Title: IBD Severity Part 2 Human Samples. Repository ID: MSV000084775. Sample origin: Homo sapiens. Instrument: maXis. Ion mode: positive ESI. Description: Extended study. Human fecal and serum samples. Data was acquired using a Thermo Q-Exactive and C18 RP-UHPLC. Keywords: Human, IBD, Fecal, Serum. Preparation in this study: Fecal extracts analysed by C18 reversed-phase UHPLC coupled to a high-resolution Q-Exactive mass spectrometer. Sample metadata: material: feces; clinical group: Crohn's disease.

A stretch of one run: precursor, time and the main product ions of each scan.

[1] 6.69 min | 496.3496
large: 184.073. medium: 185.076 124.999 104.107. small: 313.276 105.111 86.096.

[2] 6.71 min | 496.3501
large: 184.074 104.107. small: 478.336 427.335 313.281 289.067 258.922 222.104 185.078 166.060 125.001 86.095.

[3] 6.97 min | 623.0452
large: 558.019 540.007 477.988. medium: 541.012 475.995 455.986 415.973 393.970 351.961. small: 478.990 413.974 333.952 331.948 289.945.

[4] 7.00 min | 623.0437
large: 558.015 540.006 477.990. medium: 541.004 475.995 455.987 415.973 413.976 393.973. small: 559.017 542.013 457.992 416.962 391.974 373.963 353.952 351.960 333.951 331.954 291.941 289.941.

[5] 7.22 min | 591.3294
large: 301.154 180.103. medium: 466.236 303.171 302.160 299.139. small: 300.144 124.077.

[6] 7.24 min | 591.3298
large: 301.155 180.102. medium: 466.234 303.170 302.159 299.139. small: 304.172 181.104.

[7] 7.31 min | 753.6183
large: 359.294. medium: 360.298 341.282. small: 361.299 342.284 323.273 263.198 249.185 245.224 237.186 235.167 209.153 205.195 195.137 177.163 169.123 163.148 149.132 135.116 121.101.

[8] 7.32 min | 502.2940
large: 452.276 451.273 433.263 415.252. medium: 434.265 416.255 397.239. small: 435.261 417.256 398.244 289.155.

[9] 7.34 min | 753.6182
large: 359.294. medium: 360.297 341.284. small: 361.298 342.287 323.275 277.213 263.202 249.184 245.229 223.168 209.152 195.136 181.122 177.164 169.122 163.148 149.133 135.118.

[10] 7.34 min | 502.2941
large: 451.271 433.262 415.250. medium: 452.277 434.266 416.256 397.242. small: 469.275 453.276 398.243.

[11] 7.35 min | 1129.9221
large: 360.299 359.295. medium: 753.598 341.287. small: 754.604 736.596 735.603 361.303 237.182.

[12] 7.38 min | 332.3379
large: 240.270 91.055. small: 241.275 229.131 132.924 92.058.

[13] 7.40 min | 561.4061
large: 472.833 188.921.

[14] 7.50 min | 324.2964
large: 109.101 95.085 81.070 67.054. medium: 306.278 133.101 123.118 121.101 119.086 107.085 105.071 96.089 93.070 91.054 83.085 79.054 69.069 62.060. small: 307.266 189.159 163.149 161.132 152.109 149.132 147.120 137.130 135.116 122.104 112.076 111.080 110.103 105.045 98.059 82.074 77.039.

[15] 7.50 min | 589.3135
large: 299.139 180.102. medium: 464.217 303.169 300.143. small: 465.224 304.175 301.150 297.122 181.105 124.077.

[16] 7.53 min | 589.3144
large: 299.139 180.101. medium: 464.223 303.169 300.141. small: 465.214 304.171 301.152 181.105.

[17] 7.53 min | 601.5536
large: 283.263 265.251 247.241. medium: 284.268 266.257 248.248 209.190 195.174 191.179 181.157 177.160 167.144 163.148 153.129 149.132 139.112 135.116 125.096 121.101 81.070. small: 339.215 214.191 213.184 199.172 171.139 166.166 164.152 154.132 151.147 129.092 123.117 111.115 99.117 95.085 85.104 83.083.

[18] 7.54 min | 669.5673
large: 346.271 345.239. medium: 339.212. small: 645.266 627.237 538.173 412.188 407.226 347.294 347.260 323.254.

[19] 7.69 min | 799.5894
large: 355.263. medium: 727.528 373.275 356.267. small: 745.543 728.537 709.517 374.278 337.251 245.153.

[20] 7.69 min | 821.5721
large: 783.579 765.096.

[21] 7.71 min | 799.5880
large: 356.267 355.264. medium: 727.529 373.275. small: 745.541 728.537 709.520 374.277 357.274 353.247 337.253.

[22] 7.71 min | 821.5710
large: 357.273 355.258.

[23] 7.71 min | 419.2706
large: 355.264. medium: 419.267 356.269. small: 412.230 411.220 357.262 261.197 247.172 245.157 221.152 213.166 173.129 159.114 147.114 141.096.

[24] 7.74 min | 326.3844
large: 326.380 186.222. medium: 187.223. small: 184.204 85.104.

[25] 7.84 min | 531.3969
large: 474.366 326.028 307.233.

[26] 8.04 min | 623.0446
large: 558.019 540.005 477.989. medium: 475.990 455.988 415.971 413.978 393.972. small: 559.015 541.022 478.989 435.988 353.957 351.960 331.956 289.944.

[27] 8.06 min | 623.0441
large: 558.016 540.006 477.990. medium: 541.005 475.993 455.990 393.969. small: 478.990 457.985 415.970 413.978 353.963 351.958 331.956 125.991.

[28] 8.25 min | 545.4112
large: 545.404. small: 319.110 218.960 194.945 123.079 80.949.

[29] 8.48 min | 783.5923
large: 355.263. medium: 373.271 357.277 356.265. small: 730.556 729.552 711.547 574.689 457.926 414.106 375.284 359.296 337.247 326.164 246.156 245.152.

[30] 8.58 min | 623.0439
large: 623.035 540.006. medium: 558.013 477.989 475.996. small: 541.007 494.001 478.988 455.984 415.969 413.979 395.967 393.971 351.960 331.952 290.931.
